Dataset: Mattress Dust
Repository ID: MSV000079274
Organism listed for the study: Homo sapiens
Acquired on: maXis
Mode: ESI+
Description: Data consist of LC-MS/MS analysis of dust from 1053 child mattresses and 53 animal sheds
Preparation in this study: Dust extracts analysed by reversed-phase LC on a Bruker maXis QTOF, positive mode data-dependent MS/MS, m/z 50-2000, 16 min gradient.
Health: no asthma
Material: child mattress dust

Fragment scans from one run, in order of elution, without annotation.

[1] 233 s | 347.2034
mz[143.092] = 8, mz[145.049] = 8, mz[202.107] = 9, mz[216.123] = 9, mz[345.185] = 22, mz[347.203] = 100

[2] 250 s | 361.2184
mz[227.062] = 4, mz[359.202] = 17, mz[359.681] = 4, mz[361.219] = 100

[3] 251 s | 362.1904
mz[227.059] = 75, mz[245.069] = 100, mz[301.092] = 36, mz[319.072] = 33, mz[319.108] = 33, mz[360.205] = 55

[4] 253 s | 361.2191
mz[145.016] = 2, mz[227.052] = 2, mz[245.065] = 3, mz[359.201] = 9, mz[361.218] = 100

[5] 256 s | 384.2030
mz[144.076] = 19, mz[381.695] = 18, mz[384.203] = 100

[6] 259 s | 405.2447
mz[177.117] = 4, mz[403.225] = 10, mz[403.709] = 4, mz[405.245] = 100

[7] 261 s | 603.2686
mz[227.059] = 44, mz[228.062] = 4, mz[245.069] = 55, mz[246.073] = 5, mz[263.080] = 39, mz[264.082] = 4, mz[415.164] = 100, mz[416.167] = 22, mz[433.175] = 4

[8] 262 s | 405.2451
mz[403.224] = 6, mz[405.246] = 100

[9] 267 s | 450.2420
mz[133.085] = 5, mz[144.074] = 6, mz[177.110] = 5, mz[227.062] = 6, mz[447.251] = 11, mz[450.243] = 100

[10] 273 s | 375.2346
mz[373.218] = 10, mz[375.234] = 100

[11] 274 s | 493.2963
mz[133.087] = 13, mz[166.087] = 9, mz[469.246] = 13, mz[491.265] = 35, mz[491.761] = 17, mz[493.296] = 100

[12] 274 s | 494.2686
mz[144.074] = 6, mz[491.267] = 5, mz[491.767] = 6, mz[494.268] = 100

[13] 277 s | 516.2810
mz[133.084] = 7, mz[144.076] = 7, mz[513.271] = 10, mz[513.762] = 5, mz[516.280] = 100

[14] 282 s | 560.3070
mz[133.086] = 4, mz[144.078] = 5, mz[557.300] = 6, mz[558.293] = 3, mz[560.307] = 100

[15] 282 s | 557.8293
mz[133.085] = 100, mz[144.076] = 85, mz[166.086] = 43, mz[177.111] = 74, mz[221.137] = 70

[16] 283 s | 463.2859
mz[461.265] = 7, mz[463.285] = 100

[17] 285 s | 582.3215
mz[133.087] = 5, mz[144.076] = 6, mz[166.086] = 4, mz[177.113] = 6, mz[221.134] = 8, mz[579.310] = 6, mz[579.808] = 6, mz[580.311] = 6, mz[582.320] = 100

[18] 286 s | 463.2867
mz[461.273] = 12, mz[463.287] = 100

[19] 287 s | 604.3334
mz[133.086] = 10, mz[144.074] = 6, mz[166.091] = 5, mz[177.111] = 5, mz[188.103] = 3, mz[210.108] = 3, mz[601.321] = 3, mz[602.328] = 4, mz[604.333] = 100

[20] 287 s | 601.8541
mz[133.087] = 100, mz[144.075] = 28, mz[166.089] = 45, mz[177.110] = 45, mz[221.135] = 32

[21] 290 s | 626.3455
mz[133.087] = 9, mz[144.077] = 3, mz[166.091] = 5, mz[177.113] = 4, mz[178.115] = 3, mz[221.132] = 3, mz[623.328] = 4, mz[626.346] = 100

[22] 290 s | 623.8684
mz[133.087] = 100, mz[144.075] = 33, mz[166.089] = 54, mz[177.110] = 62, mz[188.103] = 26, mz[221.138] = 40, mz[622.030] = 24

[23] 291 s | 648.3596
mz[133.085] = 8, mz[134.089] = 4, mz[144.073] = 5, mz[166.089] = 3, mz[175.093] = 2, mz[177.110] = 6, mz[188.100] = 6, mz[210.113] = 3, mz[221.138] = 3, mz[507.259] = 3, mz[645.835] = 2, mz[646.355] = 3, mz[646.851] = 3, mz[648.360] = 100

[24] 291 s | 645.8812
mz[124.083] = 30, mz[133.084] = 100, mz[144.077] = 89, mz[166.089] = 56, mz[177.113] = 77, mz[188.103] = 54, mz[210.116] = 42, mz[221.137] = 35, mz[259.085] = 21, mz[265.160] = 26, mz[443.198] = 27

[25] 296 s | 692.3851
mz[133.087] = 9, mz[144.077] = 9, mz[166.090] = 11, mz[177.111] = 5, mz[188.102] = 7, mz[221.138] = 6, mz[689.379] = 8, mz[689.870] = 10, mz[692.388] = 100

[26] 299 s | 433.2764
mz[431.225] = 16, mz[433.276] = 100

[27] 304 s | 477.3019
mz[475.259] = 15, mz[477.302] = 100

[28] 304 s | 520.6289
mz[102.068] = 31, mz[124.080] = 33, mz[133.086] = 100, mz[134.088] = 25, mz[144.076] = 19, mz[146.094] = 31, mz[155.100] = 21, mz[166.093] = 34, mz[174.070] = 18, mz[177.112] = 54, mz[221.146] = 18

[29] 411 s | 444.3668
mz[99.045] = 14, mz[109.104] = 5, mz[133.102] = 6, mz[135.116] = 5, mz[147.114] = 9, mz[211.165] = 5, mz[245.227] = 11, mz[246.227] = 6, mz[263.236] = 13, mz[307.262] = 100, mz[308.265] = 21, mz[325.272] = 12, mz[326.274] = 5, mz[444.364] = 34

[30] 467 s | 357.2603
mz[282.275] = 6, mz[296.294] = 100, mz[297.297] = 20, mz[357.260] = 53

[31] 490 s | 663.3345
mz[543.379] = 7, mz[561.401] = 4, mz[663.334] = 100

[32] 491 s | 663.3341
mz[177.111] = 4, mz[543.383] = 4, mz[544.386] = 4, mz[663.336] = 100

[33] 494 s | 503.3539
mz[435.141] = 6, mz[503.353] = 100

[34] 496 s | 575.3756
mz[573.337] = 6, mz[575.374] = 100

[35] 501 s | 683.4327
mz[115.112] = 4, mz[683.435] = 100

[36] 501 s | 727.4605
mz[723.962] = 4, mz[727.458] = 100

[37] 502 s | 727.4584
mz[724.466] = 4, mz[727.457] = 100

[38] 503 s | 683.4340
mz[683.433] = 100

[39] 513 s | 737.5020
mz[737.500] = 100

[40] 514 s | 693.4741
mz[693.474] = 100

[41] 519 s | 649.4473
mz[133.085] = 5, mz[649.447] = 100

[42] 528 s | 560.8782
mz[133.087] = 99, mz[144.074] = 63, mz[177.110] = 100, mz[333.190] = 88, mz[377.214] = 50

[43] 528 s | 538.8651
mz[133.085] = 57, mz[144.077] = 49, mz[155.095] = 20, mz[166.086] = 26, mz[177.110] = 100, mz[188.102] = 26, mz[283.259] = 18, mz[289.160] = 20, mz[333.188] = 43, mz[340.318] = 27, mz[377.213] = 27, mz[413.277] = 18, mz[419.224] = 23, mz[525.291] = 25

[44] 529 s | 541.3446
mz[133.085] = 6, mz[144.075] = 6, mz[166.093] = 5, mz[177.112] = 6, mz[283.264] = 5, mz[331.180] = 3, mz[333.188] = 3, mz[377.219] = 4, mz[541.342] = 100

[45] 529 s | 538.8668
mz[133.086] = 100, mz[134.087] = 17, mz[144.079] = 28, mz[166.089] = 26, mz[177.111] = 49, mz[199.094] = 18, mz[210.119] = 19, mz[221.136] = 23, mz[243.128] = 17, mz[333.186] = 42

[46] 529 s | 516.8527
mz[89.060] = 23, mz[102.067] = 28, mz[133.086] = 93, mz[144.076] = 59, mz[166.090] = 43, mz[177.112] = 100, mz[188.101] = 44, mz[199.096] = 27, mz[289.159] = 32, mz[333.185] = 33, mz[377.212] = 64, mz[419.225] = 28, mz[421.247] = 24, mz[481.267] = 21

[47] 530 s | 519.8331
mz[133.086] = 6, mz[144.077] = 5, mz[166.089] = 4, mz[177.114] = 4, mz[188.100] = 4, mz[221.133] = 5, mz[243.116] = 4, mz[289.157] = 4, mz[333.191] = 5, mz[334.190] = 4, mz[375.195] = 5, mz[377.208] = 4, mz[517.370] = 31, mz[519.832] = 100

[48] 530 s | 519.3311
mz[133.085] = 6, mz[144.075] = 3, mz[162.991] = 5, mz[166.088] = 9, mz[177.111] = 9, mz[289.161] = 7, mz[333.185] = 6, mz[377.214] = 8, mz[421.225] = 4, mz[516.315] = 4, mz[516.831] = 3, mz[517.369] = 18, mz[519.331] = 100

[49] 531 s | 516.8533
mz[133.086] = 91, mz[144.075] = 33, mz[166.089] = 100, mz[177.111] = 73, mz[289.162] = 58, mz[311.287] = 57, mz[333.188] = 49, mz[375.211] = 97, mz[377.216] = 41, mz[378.220] = 35, mz[419.220] = 36, mz[430.389] = 36

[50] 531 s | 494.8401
mz[133.086] = 69, mz[144.078] = 73, mz[166.089] = 30, mz[177.112] = 100, mz[188.104] = 30, mz[289.158] = 38, mz[333.187] = 67, mz[375.195] = 24, mz[377.217] = 50, mz[413.283] = 21, mz[419.223] = 28, mz[421.245] = 26, mz[427.214] = 21, mz[481.262] = 22

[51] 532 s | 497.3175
mz[133.086] = 10, mz[144.077] = 9, mz[166.089] = 6, mz[177.111] = 6, mz[217.105] = 3, mz[221.138] = 3, mz[289.158] = 5, mz[333.189] = 8, mz[375.194] = 4, mz[377.211] = 4, mz[481.259] = 3, mz[494.812] = 9, mz[497.317] = 100

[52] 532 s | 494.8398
mz[133.087] = 76, mz[134.088] = 31, mz[144.077] = 56, mz[166.089] = 54, mz[177.110] = 100, mz[188.099] = 26, mz[221.136] = 27, mz[289.164] = 24, mz[333.190] = 49, mz[375.197] = 20, mz[377.212] = 36, mz[419.220] = 24, mz[427.211] = 35, mz[482.264] = 24

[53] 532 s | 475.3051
mz[133.087] = 8, mz[144.078] = 12, mz[166.087] = 5, mz[177.111] = 5, mz[221.135] = 6, mz[289.165] = 4, mz[331.174] = 4, mz[333.187] = 6, mz[375.202] = 4, mz[377.210] = 4, mz[421.238] = 4, mz[472.803] = 3, mz[473.344] = 16, mz[475.303] = 100

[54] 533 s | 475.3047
mz[133.087] = 9, mz[144.075] = 7, mz[177.112] = 6, mz[289.161] = 4, mz[333.186] = 6, mz[375.197] = 3, mz[377.212] = 11, mz[378.212] = 3, mz[421.244] = 4, mz[437.235] = 5, mz[472.300] = 3, mz[472.798] = 3, mz[473.341] = 19, mz[475.304] = 100

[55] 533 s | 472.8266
mz[133.085] = 100, mz[144.075] = 37, mz[166.087] = 32, mz[177.113] = 38, mz[289.162] = 16, mz[331.172] = 23, mz[333.184] = 38, mz[377.217] = 23, mz[385.256] = 17, mz[421.239] = 23

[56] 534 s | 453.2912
mz[133.083] = 12, mz[144.076] = 7, mz[177.113] = 10, mz[289.156] = 5, mz[290.166] = 4, mz[331.167] = 5, mz[333.185] = 11, mz[334.190] = 5, mz[450.289] = 6, mz[450.791] = 7, mz[453.291] = 100

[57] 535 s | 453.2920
mz[133.086] = 6, mz[144.074] = 5, mz[177.111] = 7, mz[289.163] = 6, mz[333.185] = 5, mz[413.286] = 7, mz[450.285] = 7, mz[450.780] = 5, mz[453.291] = 100

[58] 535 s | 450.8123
mz[133.086] = 100, mz[144.074] = 67, mz[156.078] = 44, mz[177.110] = 70, mz[333.187] = 75, mz[377.216] = 59, mz[437.233] = 55

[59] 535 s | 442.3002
mz[309.278] = 100, mz[310.273] = 19, mz[311.289] = 34, mz[323.296] = 28, mz[333.185] = 18

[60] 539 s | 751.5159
mz[133.084] = 1, mz[177.112] = 1, mz[751.516] = 100

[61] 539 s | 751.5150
mz[751.515] = 100

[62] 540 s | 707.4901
mz[133.087] = 1, mz[707.490] = 100

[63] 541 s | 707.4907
mz[133.084] = 1, mz[707.491] = 100

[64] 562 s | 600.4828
mz[215.126] = 96, mz[216.131] = 10, mz[311.292] = 100, mz[312.296] = 20, mz[313.303] = 5, mz[600.483] = 29

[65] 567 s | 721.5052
mz[177.114] = 2, mz[721.504] = 100

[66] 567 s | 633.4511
mz[633.452] = 100

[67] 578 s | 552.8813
mz[133.086] = 100, mz[166.087] = 62, mz[177.112] = 80, mz[188.105] = 36, mz[221.138] = 40, mz[333.189] = 33, mz[377.217] = 74, mz[525.284] = 40

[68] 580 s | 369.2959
mz[106.086] = 47, mz[311.293] = 42, mz[312.302] = 3, mz[354.338] = 9, mz[369.297] = 100

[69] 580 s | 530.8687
mz[133.087] = 85, mz[144.075] = 41, mz[166.090] = 86, mz[177.111] = 100, mz[188.104] = 31, mz[221.136] = 35, mz[333.189] = 62, mz[377.217] = 40, mz[394.326] = 33, mz[419.230] = 31, mz[441.320] = 53, mz[481.260] = 28, mz[525.289] = 52

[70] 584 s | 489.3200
mz[133.086] = 9, mz[144.077] = 8, mz[177.111] = 8, mz[333.185] = 6, mz[377.210] = 7, mz[481.265] = 7, mz[489.319] = 100

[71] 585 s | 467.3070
mz[144.073] = 8, mz[166.090] = 8, mz[177.117] = 8, mz[467.305] = 100

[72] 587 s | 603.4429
mz[600.407] = 4, mz[603.441] = 100

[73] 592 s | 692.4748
mz[133.086] = 100, mz[144.079] = 73, mz[166.090] = 48, mz[177.112] = 97, mz[188.106] = 55, mz[210.116] = 48, mz[377.217] = 50, mz[413.290] = 41, mz[419.227] = 41, mz[613.335] = 44, mz[690.773] = 38

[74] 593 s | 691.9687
mz[133.086] = 100, mz[177.112] = 81, mz[188.102] = 71, mz[210.115] = 43, mz[690.067] = 42

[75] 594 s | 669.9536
mz[133.087] = 100, mz[144.078] = 42, mz[155.099] = 41, mz[166.087] = 30, mz[177.113] = 76, mz[188.103] = 37, mz[210.113] = 36, mz[276.158] = 29, mz[311.297] = 73, mz[312.296] = 32, mz[333.186] = 44, mz[377.211] = 85, mz[421.233] = 32

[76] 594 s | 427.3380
mz[339.324] = 19, mz[427.337] = 100

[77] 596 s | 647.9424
mz[166.093] = 100, mz[177.114] = 89, mz[221.144] = 44, mz[333.188] = 32, mz[421.236] = 36

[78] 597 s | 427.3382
mz[339.326] = 13, mz[427.338] = 100

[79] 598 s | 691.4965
mz[691.496] = 100

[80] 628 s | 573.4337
mz[133.087] = 1, mz[573.433] = 100

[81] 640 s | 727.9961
mz[133.085] = 100, mz[134.093] = 23, mz[144.076] = 43, mz[166.089] = 74, mz[177.113] = 93, mz[188.101] = 26, mz[221.137] = 27, mz[333.190] = 36, mz[377.212] = 28, mz[421.241] = 26, mz[551.306] = 24

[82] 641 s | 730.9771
mz[133.084] = 6, mz[144.076] = 9, mz[166.093] = 6, mz[177.112] = 6, mz[188.099] = 14, mz[333.189] = 9, mz[728.996] = 10, mz[730.975] = 100

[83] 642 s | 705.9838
mz[133.085] = 67, mz[144.078] = 65, mz[166.088] = 72, mz[175.099] = 20, mz[177.112] = 100, mz[188.102] = 35, mz[210.116] = 22, mz[221.135] = 26, mz[276.151] = 21, mz[333.184] = 23, mz[358.273] = 23, mz[377.210] = 22, mz[421.238] = 32, mz[427.296] = 22

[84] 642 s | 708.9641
mz[133.085] = 6, mz[144.076] = 16, mz[166.090] = 5, mz[177.113] = 6, mz[188.103] = 4, mz[289.159] = 4, mz[333.183] = 4, mz[377.217] = 4, mz[708.962] = 100

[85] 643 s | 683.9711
mz[124.084] = 21, mz[133.086] = 100, mz[144.077] = 37, mz[155.100] = 25, mz[158.091] = 24, mz[166.089] = 34, mz[177.113] = 72, mz[188.100] = 49, mz[210.117] = 51, mz[221.136] = 38, mz[377.209] = 56, mz[421.245] = 27, mz[455.339] = 22, mz[613.339] = 29

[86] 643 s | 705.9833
mz[133.085] = 100, mz[144.079] = 61, mz[166.087] = 91, mz[177.109] = 55, mz[188.103] = 25, mz[221.133] = 25, mz[457.320] = 30

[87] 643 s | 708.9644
mz[133.085] = 8, mz[144.075] = 13, mz[166.085] = 14, mz[177.111] = 6, mz[708.962] = 100

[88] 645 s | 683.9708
mz[133.086] = 82, mz[144.078] = 100, mz[146.092] = 41, mz[155.100] = 26, mz[166.088] = 31, mz[177.111] = 94, mz[188.099] = 58, mz[210.114] = 39, mz[221.136] = 45, mz[333.188] = 75, mz[377.210] = 26, mz[421.242] = 47, mz[422.255] = 29, mz[657.370] = 32

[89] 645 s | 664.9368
mz[133.087] = 8, mz[144.075] = 11, mz[177.112] = 6, mz[188.102] = 7, mz[254.137] = 3, mz[333.190] = 4, mz[377.214] = 6, mz[421.242] = 3, mz[463.242] = 3, mz[499.360] = 3, mz[664.938] = 100

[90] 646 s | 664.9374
mz[133.086] = 5, mz[144.076] = 13, mz[166.089] = 8, mz[177.112] = 6, mz[289.164] = 4, mz[333.189] = 5, mz[377.219] = 3, mz[664.937] = 100

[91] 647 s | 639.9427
mz[133.085] = 100, mz[144.078] = 89, mz[155.098] = 43, mz[166.089] = 51, mz[177.112] = 69, mz[188.101] = 55, mz[210.114] = 44, mz[221.136] = 51, mz[232.129] = 27, mz[265.161] = 28, mz[314.241] = 28, mz[333.191] = 24, mz[419.219] = 25, mz[613.343] = 25
